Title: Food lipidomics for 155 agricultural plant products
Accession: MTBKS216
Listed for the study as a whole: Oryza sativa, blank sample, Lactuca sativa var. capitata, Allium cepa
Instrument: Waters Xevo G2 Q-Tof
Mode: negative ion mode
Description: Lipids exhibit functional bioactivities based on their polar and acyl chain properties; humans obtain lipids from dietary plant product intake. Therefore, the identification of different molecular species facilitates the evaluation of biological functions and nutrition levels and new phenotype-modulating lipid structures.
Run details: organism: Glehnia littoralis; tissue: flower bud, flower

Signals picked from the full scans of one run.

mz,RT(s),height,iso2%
693.4523,738,2.3e2,-
319.2279,738,2.5e2,-
219.8482,739,5.6e2,-
144.8801,739,5.0e2,-
318.7159,739,3.0e2,-
700.5002,739,2.4e2,-
299.1983,740,7.5e2,-
673.4825,740,4.6e2,-
672.4760,740,4.0e2,-
320.7164,740,6.2e2,-
698.4922,741,4.4e2,-
148.0537,741,2.6e2,-
123.0553,741,2.5e2,-
324.7159,741,3.5e2,-
762.4893,741,3.2e2,-
148.0495,741,3.8e2,-
187.9405,742,2.7e2,-
199.8075,742,3.2e2,-
674.4880,743,3.0e2,-
136.0522,743,2.4e2,-
141.9374,743,3.4e2,-
197.8124,743,4.7e2,-
159.9779,743,2.4e2,-
139.0053,743,2.1e2,-
195.8125,744,4.7e2,-
221.8454,744,4.0e2,-
106.0408,744,2.2e2,-
201.9579,744,2.0e2,-
199.8090,744,3.0e2,-
219.8455,744,3.4e2,-
221.8379,744,2.9e2,-
760.4872,744,2.1e2,-
148.0554,745,2.6e2,-
320.7185,745,4.6e2,-
696.4626,746,5.1e2,-
757.4489,746,4.3e2,-
318.7146,746,2.3e2,-
734.4592,746,2.9e2,-
257.8234,746,6.8e2,-
322.7170,746,5.1e2,-
130.0424,747,2.2e2,-
134.0417,747,3.4e2,-
187.9444,747,2.3e2,-
146.9658,747,4.6e2,-
377.2740,747,2.0e2,-
109.0407,747,7.7e2,-
697.4811,747,7.6e2,-
700.5041,748,4.7e2,-
142.8838,748,7.0e2,-
197.8094,748,5.0e2,-
673.4872,748,4.2e2,-
319.2257,748,2.7e2,-
106.0393,748,2.6e2,-
758.4572,748,3.2e2,-
697.4784,749,9.4e2,-
195.8102,749,6.6e2,-
672.4658,749,5.8e2,-
324.7084,749,2.3e2,-
182.8609,749,3.5e2,-
138.0200,749,7.4e2,-
109.0376,749,5.7e2,-
299.2035,749,5.4e2,-
142.8796,749,4.4e2,-
137.0328,750,3.5e2,-
199.8031,750,3.7e2,-
282.9245,750,2.4e2,-
261.8914,750,2.7e2,-
197.8030,751,4.2e2,-
221.8374,751,3.1e2,-
430.6295,751,2.0e2,-
257.8157,751,2.0e2,-
780.4475,752,2.3e2,-
137.0382,752,3.4e2,-
124.0527,752,2.1e2,-
219.8420,752,4.1e2,-
299.2030,753,7.0e2,-
696.4679,753,3.1e2,-
288.7523,753,5.1e2,-
318.7188,753,3.4e2,-
162.8357,753,2.6e2,-
159.8949,753,2.8e2,-
261.8926,753,2.6e2,-
494.1117,753,2.1e2,-
137.0313,753,2.0e2,-
757.4573,754,3.1e2,-
673.4797,754,9.1e2,-
695.4652,754,8.6e2,-
698.4836,754,6.4e2,-
199.8055,754,2.5e2,-
195.8103,754,6.7e2,-
134.0383,754,3.6e2,-
159.9795,754,3.4e2,-
698.4920,755,6.0e2,-
320.7187,755,6.9e2,-
144.8832,755,6.1e2,-
136.0505,755,3.1e2,-
123.0581,755,2.4e2,-
107.0233,755,2.2e2,-
121.0431,756,2.9e2,-
696.4615,756,6.4e2,-
